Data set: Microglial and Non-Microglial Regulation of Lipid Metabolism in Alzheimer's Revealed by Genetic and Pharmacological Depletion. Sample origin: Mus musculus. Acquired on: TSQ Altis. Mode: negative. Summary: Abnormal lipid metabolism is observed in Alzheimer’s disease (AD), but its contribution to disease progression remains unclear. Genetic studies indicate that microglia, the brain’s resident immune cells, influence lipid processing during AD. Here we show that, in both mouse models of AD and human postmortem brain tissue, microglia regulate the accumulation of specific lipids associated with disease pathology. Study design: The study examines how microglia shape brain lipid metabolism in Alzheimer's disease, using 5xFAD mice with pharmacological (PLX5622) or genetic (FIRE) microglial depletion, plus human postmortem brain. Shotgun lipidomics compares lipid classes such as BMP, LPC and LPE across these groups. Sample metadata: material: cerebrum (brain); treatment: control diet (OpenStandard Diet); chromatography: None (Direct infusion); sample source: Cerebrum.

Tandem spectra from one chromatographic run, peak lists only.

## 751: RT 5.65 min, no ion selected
++++ (>50%): 564.426
+++ (20-50%): 550.444 646.614
++ (5-20%): 540.504 565.387 578.418 593.585 605.586 660.727
+ (<5%): 537.618

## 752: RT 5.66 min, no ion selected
++++ (>50%): 550.428 564.457
+++ (20-50%): 565.356
++ (5-20%): 593.667 646.560 647.417
+ (<5%): 575.250 662.500

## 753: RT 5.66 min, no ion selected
++++ (>50%): 564.536
+++ (20-50%): 565.600 646.748
++ (5-20%): 536.547 550.431 551.306 592.405 618.607 632.114 647.632

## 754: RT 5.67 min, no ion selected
++++ (>50%): 550.454 564.545 565.500
+++ (20-50%): 645.585 646.431
++ (5-20%): 551.641 579.586 592.712 644.501 647.484

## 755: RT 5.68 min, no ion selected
++++ (>50%): 550.476 564.488
+++ (20-50%): 565.561
++ (5-20%): 551.495 566.474 576.167 632.500 642.500 662.585 663.741

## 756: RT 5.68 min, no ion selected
++++ (>50%): 550.381 564.458
+++ (20-50%): 646.539
++ (5-20%): 520.585 551.473 565.354 566.389 620.835 648.500 675.665

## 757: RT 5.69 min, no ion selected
++++ (>50%): 550.474 564.490
++ (5-20%): 551.642 553.420 565.511 646.666 647.618

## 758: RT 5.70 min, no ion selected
++++ (>50%): 550.418 564.446
+++ (20-50%): 551.585
++ (5-20%): 565.295 592.333 618.452 631.507 648.167
+ (<5%): 561.084 620.668

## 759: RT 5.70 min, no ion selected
++++ (>50%): 550.348 564.496 565.554
+++ (20-50%): 646.584
++ (5-20%): 551.485 593.759 596.667 620.616 647.570
+ (<5%): 679.587

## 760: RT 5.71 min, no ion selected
++++ (>50%): 550.413 564.513
+++ (20-50%): 565.603 646.510
++ (5-20%): 508.334 536.423 537.569 552.334 571.418 647.533

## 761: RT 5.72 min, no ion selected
++++ (>50%): 550.455 564.474
+++ (20-50%): 646.810
++ (5-20%): 536.675 557.254 565.286 567.585 660.837
+ (<5%): 537.501 551.409

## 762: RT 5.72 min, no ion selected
++++ (>50%): 550.483 564.395
+++ (20-50%): 565.465
++ (5-20%): 551.446 563.417 590.502 604.334 606.500 634.533 646.625

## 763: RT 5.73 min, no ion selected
++++ (>50%): 564.473
+++ (20-50%): 550.590 565.393
++ (5-20%): 551.468 566.614 588.583 660.501
+ (<5%): 587.417

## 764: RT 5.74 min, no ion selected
++++ (>50%): 550.404 564.485
+++ (20-50%): 565.477 646.578
++ (5-20%): 633.501 647.381
+ (<5%): 551.318 648.393 649.867

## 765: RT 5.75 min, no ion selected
++++ (>50%): 564.508
+++ (20-50%): 550.404 565.407
++ (5-20%): 551.548 618.583 622.000
+ (<5%): 646.668

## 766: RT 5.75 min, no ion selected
++++ (>50%): 550.456 564.465
+++ (20-50%): 551.323 565.546
++ (5-20%): 552.749 646.762 647.495

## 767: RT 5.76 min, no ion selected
++++ (>50%): 550.396 564.431
+++ (20-50%): 646.559
++ (5-20%): 551.555 565.540 566.904 578.667 606.585 619.756
+ (<5%): 648.501

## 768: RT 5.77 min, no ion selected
++++ (>50%): 564.431
+++ (20-50%): 550.517
++ (5-20%): 565.504 640.750 646.621 660.582
+ (<5%): 551.522 634.833 647.668 649.500

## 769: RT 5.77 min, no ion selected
++++ (>50%): 550.456 564.387
+++ (20-50%): 565.583 646.659
++ (5-20%): 536.672 551.337 640.335 648.584 663.334 681.501

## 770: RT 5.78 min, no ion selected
++++ (>50%): 550.519 564.479
+++ (20-50%): 551.468 565.634 646.573
++ (5-20%): 566.395 592.417 624.920 632.751 645.583

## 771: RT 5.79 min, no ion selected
++++ (>50%): 550.462 564.455
+++ (20-50%): 565.527
++ (5-20%): 551.535 566.333 592.333 614.417 646.586
+ (<5%): 552.533 596.584

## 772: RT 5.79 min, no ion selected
++++ (>50%): 550.448 564.447
+++ (20-50%): 566.503 646.669
++ (5-20%): 551.482 557.168 565.373 621.433 648.677 665.266

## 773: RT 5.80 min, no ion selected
++++ (>50%): 550.429 564.471
+++ (20-50%): 565.484
++ (5-20%): 551.439 647.599
+ (<5%): 555.417 583.333 632.836 661.583 663.169

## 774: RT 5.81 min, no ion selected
++++ (>50%): 564.472
+++ (20-50%): 550.410 565.477 646.487
++ (5-20%): 537.417 647.562
+ (<5%): 595.670 648.465

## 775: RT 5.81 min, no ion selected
++++ (>50%): 550.428 564.481 565.465
+++ (20-50%): 646.423
++ (5-20%): 542.583 551.500 644.561 650.668 665.833 691.418

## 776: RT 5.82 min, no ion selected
++++ (>50%): 550.456 564.514
++ (5-20%): 551.501 565.546 592.584 623.167 646.750 647.556
+ (<5%): 588.590 590.667

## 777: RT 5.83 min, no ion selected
++++ (>50%): 550.394 564.495
++ (5-20%): 565.493 646.752
+ (<5%): 551.141 648.694

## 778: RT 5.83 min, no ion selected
++++ (>50%): 550.420 564.492
++ (5-20%): 543.583 565.532 566.500 646.564 647.440
+ (<5%): 551.402 603.672 660.333

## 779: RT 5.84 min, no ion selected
++++ (>50%): 550.402 564.500
+++ (20-50%): 565.497
++ (5-20%): 511.583 529.500 536.585 551.692 566.620 647.490
+ (<5%): 650.420

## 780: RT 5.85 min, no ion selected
++++ (>50%): 550.532 564.478
++ (5-20%): 551.657 565.426 569.250 646.507 647.552 648.570 658.834 697.417
